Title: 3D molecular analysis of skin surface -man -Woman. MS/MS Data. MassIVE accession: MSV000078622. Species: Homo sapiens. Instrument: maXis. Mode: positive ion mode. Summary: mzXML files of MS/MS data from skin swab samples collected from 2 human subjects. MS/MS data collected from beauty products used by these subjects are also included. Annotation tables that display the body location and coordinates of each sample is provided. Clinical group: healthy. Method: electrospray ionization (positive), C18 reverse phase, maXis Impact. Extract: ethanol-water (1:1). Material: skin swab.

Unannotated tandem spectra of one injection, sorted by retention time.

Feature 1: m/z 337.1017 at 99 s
over 50%:
337.104
10 to 50%:
168.975 267.920 149.118 174.090 295.198 329.206 177.131
up to 10%:
308.926 227.129 259.046 223.082 264.906 270.769 268.892 296.125 86.049 313.015

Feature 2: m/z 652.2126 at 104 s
over 50%:
337.103 576.037
10 to 50%:
246.082 487.289 539.208 540.975 560.941 338.106 344.016 448.090 359.103 307.106 398.029 311.124 371.090 339.102
up to 10%:
85.046

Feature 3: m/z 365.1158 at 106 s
over 50%:
206.134 324.949 243.097 199.088 288.264 237.197 244.029 335.134 321.203
10 to 50%:
255.239 345.192 341.254

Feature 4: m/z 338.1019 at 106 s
over 50%:
187.894 338.107 275.741 273.126 319.173 331.206
10 to 50%:
221.158 239.298 182.235 136.118 336.163 176.930 336.214

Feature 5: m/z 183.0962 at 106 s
over 50%:
141.956 139.960 104.918 165.094 97.965 161.068 155.103 181.087 181.113 159.965 142.961 112.952
10 to 50%:
155.994 98.070

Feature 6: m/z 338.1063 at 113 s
over 50%:
133.035 224.965 338.102 184.039 164.979 187.013 261.155 336.133 297.154 113.068 311.205 197.138 249.752 321.317
10 to 50%:
299.978 246.254

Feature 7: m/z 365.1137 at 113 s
over 50%:
126.981 306.950 232.903 238.855 342.126 255.232 345.195 237.813
10 to 50%:
185.988

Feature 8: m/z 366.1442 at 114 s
over 50%:
366.141
10 to 50%:
284.018 171.138 340.214 323.232 285.697 276.984 348.082 345.051 124.002 320.996 129.123 229.206 301.997 170.849 347.284 359.934 329.051

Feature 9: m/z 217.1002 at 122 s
over 50%:
217.101 180.540
10 to 50%:
76.182 159.659 215.370 79.360

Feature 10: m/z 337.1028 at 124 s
over 50%:
337.104
10 to 50%:
204.904 212.933 335.212
up to 10%:
314.143 335.186 120.093 279.274 281.174 304.079 276.924 299.333 329.203 153.012 295.054 332.944 298.074 265.950

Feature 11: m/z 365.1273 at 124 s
over 50%:
233.082 313.843 301.140 335.017 363.310 102.025 105.069
10 to 50%:
360.848

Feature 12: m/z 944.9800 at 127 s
over 50%:
944.988
10 to 50%:
162.869 687.978 874.785 921.243 835.052 689.232 620.174 283.163 766.104 889.474 225.058 859.039 219.270 712.813 854.995

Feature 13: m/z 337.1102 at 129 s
over 50%:
337.106
10 to 50%:
114.947 316.161
up to 10%:
253.959 225.129 311.177 293.116 299.189 256.815 254.835 255.108 334.249 257.227

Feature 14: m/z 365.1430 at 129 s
over 50%:
324.145 115.037 363.189 243.087 192.096 282.019 319.158
10 to 50%:
327.112 233.210 227.757

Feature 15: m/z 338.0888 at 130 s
over 50%:
257.067 178.998 203.948 146.902 143.089 202.048 256.260 269.934 297.051 335.848 311.183 224.911 279.115 181.086 305.351 275.241 225.105 313.135

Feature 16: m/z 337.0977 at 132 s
over 50%:
195.090 327.119 280.030 308.077 260.156 319.102 152.961 321.149 252.009 335.187 305.105 212.820
10 to 50%:
170.911 225.225 291.921 78.916

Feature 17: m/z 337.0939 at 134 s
over 50%:
134.984 233.216 335.221 297.923
10 to 50%:
293.020

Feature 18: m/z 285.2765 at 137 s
over 50%:
285.278
10 to 50%:
283.150 262.053 283.281 267.159 260.220 116.068 169.084 243.224 268.250 86.958 149.016 141.966 197.083 265.253 123.115 187.163 216.881

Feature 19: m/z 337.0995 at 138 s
over 50%:
337.103
10 to 50%:
224.097
up to 10%:
313.935 269.921 275.113 293.174 173.088 313.308 227.129 295.725

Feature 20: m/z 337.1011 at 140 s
over 50%:
337.104
10 to 50%:
84.954 330.837 190.989 321.156 272.149 315.036 300.208 193.193 116.970 289.315
up to 10%:
212.979 316.858 335.137 178.966 257.258 138.866 331.215

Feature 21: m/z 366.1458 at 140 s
over 50%:
366.142
10 to 50%:
244.109 262.134 323.235 259.139 324.220 232.108 278.052 341.239 360.701 267.172 359.258 362.222 157.978

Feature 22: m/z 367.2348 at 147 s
over 50%:
365.138
10 to 50%:
335.192 125.101 204.161 278.102 244.975 335.994 223.148 289.962 247.839 202.141 307.145 327.324

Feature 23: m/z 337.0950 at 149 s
over 50%:
277.806 223.090 240.960 257.089 318.988 269.036 129.102 335.185 329.701 299.175 211.093 203.036 136.080 162.012 284.082
10 to 50%:
183.031 278.205 275.152

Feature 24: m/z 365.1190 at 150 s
over 50%:
168.007 342.008 287.129 322.924 342.247 347.314 167.077 224.151
10 to 50%:
360.943 304.868 323.228 254.136 360.803 362.188 361.325

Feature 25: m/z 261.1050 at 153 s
over 50%:
251.084 219.099 236.939 217.984 244.109 229.101 219.934 241.142 188.069 242.086 259.200 259.133
10 to 50%:
178.011 108.994

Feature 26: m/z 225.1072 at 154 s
over 50%:
223.091 225.111
10 to 50%:
184.983 153.984 124.079 120.156 193.999 174.976 131.002 207.181 135.042 114.953 141.963 209.154 178.963 193.052 207.146 97.993

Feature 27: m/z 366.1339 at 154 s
over 50%:
366.134
10 to 50%:
287.797 313.276 346.172 94.992 197.057 364.173 185.126 364.316 279.168 283.156 223.076 237.040 347.117 350.023 120.901 167.071 239.236

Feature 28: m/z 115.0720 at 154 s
over 50%:
114.091
10 to 50%:
113.967 114.055

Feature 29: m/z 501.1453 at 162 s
over 50%:
128.012 139.047 422.414 259.113 369.106 122.035 283.106 493.141 419.275 477.280
10 to 50%:
305.146 251.945 154.906 431.255

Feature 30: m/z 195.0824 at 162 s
over 50%:
184.079 138.070 191.000 159.961 82.105 107.072 110.070 152.951 187.956 162.095 192.980 135.053
10 to 50%:
124.122 154.065 143.082 123.042 193.079

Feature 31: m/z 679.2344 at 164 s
over 50%:
365.135
10 to 50%:
555.177 298.043 366.129 313.107 337.095 497.989 602.770 649.001 356.288 291.095 325.170 561.366 619.098 329.181 283.166 367.132 595.439

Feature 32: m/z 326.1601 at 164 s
over 50%:
285.291 309.220 251.241 157.067 233.108
10 to 50%:
267.275 107.053 304.277 143.104 153.128 156.058 324.159 101.967 265.000 147.040 301.057 237.215 103.051

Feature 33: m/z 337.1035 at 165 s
over 50%:
337.103
10 to 50%:
294.238 268.064 289.041 203.054 234.117 125.021 203.124 207.087 227.090 95.046 139.003 202.122 226.041 81.082 187.051 188.052 321.053

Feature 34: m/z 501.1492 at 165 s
over 50%:
501.155 400.061
10 to 50%:
204.030 451.260 249.085 316.119 339.055 381.115 458.072 337.799 307.121 300.140 409.100 468.124 275.146 497.368
up to 10%:
275.123 338.414

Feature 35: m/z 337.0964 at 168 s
over 50%:
250.091 137.057 259.069 322.170 287.217 107.068 249.148 297.154 135.054 155.951 221.975 118.939 289.088 335.148
10 to 50%:
258.828 210.059

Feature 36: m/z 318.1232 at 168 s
over 50%:
316.215 209.078 194.060 227.102 301.068
10 to 50%:
151.037 151.076 105.034 105.071 155.035 187.119 256.914 207.095 297.102 149.050 307.103 228.090 159.116

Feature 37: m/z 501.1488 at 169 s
over 50%:
501.156
10 to 50%:
265.152 388.191 225.102 303.084 487.689 422.149 173.125 375.204 416.021 472.539 239.119 419.055 499.113 181.081 263.121 423.074 235.089

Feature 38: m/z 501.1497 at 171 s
over 50%:
137.062 498.744 283.149 260.053 365.099 171.010 333.852 175.073 179.001 151.022 195.092 351.320 489.123 279.175 321.153 438.686 183.103 378.984

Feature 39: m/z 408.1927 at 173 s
over 50%:
199.018 352.167 263.124 125.055 396.200 279.171 318.082 408.187 278.952 387.211 257.061 251.062 370.967 406.192 193.979 278.155
10 to 50%:
359.111 249.975

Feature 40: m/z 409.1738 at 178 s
over 50%:
209.081 399.695 398.089 252.059 378.043 278.165 260.188 329.091 230.214 344.142 349.673
10 to 50%:
267.029 255.156 407.351 407.046 177.054 295.120 369.130

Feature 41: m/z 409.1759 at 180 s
over 50%:
200.112 401.846 311.100 368.943 191.060 295.865 346.880 407.094 389.679 109.023 209.070 221.092 332.022 307.110 252.123 307.372 371.186 234.117

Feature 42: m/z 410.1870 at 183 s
over 50%:
278.161 222.087 109.993 305.080 365.080 369.168 184.069 162.080 279.155 408.202 273.050 109.099 297.988 267.129 136.057 400.227 300.239 180.099

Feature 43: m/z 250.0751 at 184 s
over 50%:
221.083 177.059 157.084 143.087 245.953 212.137 209.119 230.168 234.272
10 to 50%:
171.077 121.925 233.173 229.139
up to 10%:
125.996

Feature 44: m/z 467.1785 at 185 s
over 50%:
396.157 186.064 281.050 403.139 181.081 242.095 267.155 281.137 465.144 211.089 243.208 353.071 109.099 153.123 166.090 209.076 249.113 243.022

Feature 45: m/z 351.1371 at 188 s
over 50%:
278.102 227.168 189.139 277.113 232.175 125.066 329.105 331.246 320.091 120.082 159.074 217.153 333.169 205.041 209.983 293.136 311.184 239.095

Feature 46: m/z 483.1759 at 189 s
over 50%:
181.046 438.299 282.126
10 to 50%:
231.061 425.115 463.108 137.055 193.096 316.133 295.109 254.146 147.081 182.049 481.247 197.057 229.086 277.094 298.112

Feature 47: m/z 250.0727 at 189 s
over 50%:
149.099 217.147 105.965 135.054 139.033 231.102 177.126 213.951 221.116 111.052 203.022 141.066 203.071 171.044 221.075 172.053 235.132 117.069

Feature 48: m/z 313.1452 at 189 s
over 50%:
279.134 211.074 297.147 252.145 228.063 298.146 151.049 112.049 195.090 311.144
10 to 50%:
150.068 266.148 275.199 277.125 205.146 155.110 209.125 295.079

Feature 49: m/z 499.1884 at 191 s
over 50%:
499.189 419.222
10 to 50%:
137.060 225.100 362.669 165.048 366.172 189.085 127.055 143.068 402.880 255.045 322.971 402.705 150.043 190.059 243.056 280.194

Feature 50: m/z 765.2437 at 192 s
over 50%:
765.250
10 to 50%:
563.184 647.643 140.044 348.160 550.097 561.178 321.292 761.006 232.063 701.255 367.205 164.009 505.130 762.484 507.015 164.923 206.054

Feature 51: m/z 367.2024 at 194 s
over 50%:
365.136
10 to 50%:
367.204 135.086 139.115 95.048 205.084 347.225 117.035 351.201 347.191 208.107 290.067 310.286 339.095 129.053 234.127 135.121 249.113

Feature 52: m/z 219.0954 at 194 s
over 50%:
201.098 174.070 201.132 186.064 217.097 173.088 131.089 211.029 217.136 175.084 189.093 144.077 178.054 190.101 176.967 173.054
10 to 50%:
77.982 137.928

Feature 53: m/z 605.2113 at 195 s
over 50%:
605.219
10 to 50%:
603.202 337.122 332.094 432.749 293.156 325.095 199.068 217.045 427.107 263.114 363.135 441.169
up to 10%:
234.113 267.127 275.961 291.122 527.176

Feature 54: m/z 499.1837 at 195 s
over 50%:
499.191
10 to 50%:
188.185 116.066 351.141 141.059 366.172 409.873 438.198 374.090 315.057 189.090 182.054 316.281 159.081 131.004 239.122 153.052 181.038

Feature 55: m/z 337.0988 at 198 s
over 50%:
251.096 293.071 216.049 209.122 239.125 273.096 135.077 149.098 236.822 283.082 318.085 185.085 161.068 245.065 300.008 281.133 167.064 335.144

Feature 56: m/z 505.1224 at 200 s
over 50%:
505.128
10 to 50%:
177.168 213.181 191.147 238.056 133.102 460.717 133.051 466.132 469.283 148.058 210.158 245.966 437.120 338.110 145.053 268.071 339.124

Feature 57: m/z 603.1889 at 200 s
over 50%:
124.066 105.971 290.793 322.106 158.094 265.081 365.135 501.099 167.097 215.050 484.040 484.140 99.919 538.590 601.187 601.306 342.192 382.075

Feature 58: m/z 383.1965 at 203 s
over 50%:
381.186 239.131 277.077 341.176 223.100 140.077 217.091 127.075 186.940 208.070 291.187 325.120 381.105 326.007 161.979 268.158 281.137 193.060

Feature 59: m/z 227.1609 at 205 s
over 50%:
209.156 210.158
10 to 50%:
225.109 113.094 128.955 168.118 209.085 167.143 203.056 207.144 167.107 211.133 227.163 109.108 139.050 173.133 199.083 140.112

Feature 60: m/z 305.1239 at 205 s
over 50%:
290.152 149.179 303.130 254.886 253.151 271.146 131.002 282.096 261.100 267.188 267.152 289.136 267.019 269.212
10 to 50%:
172.082 219.135 232.063 296.074
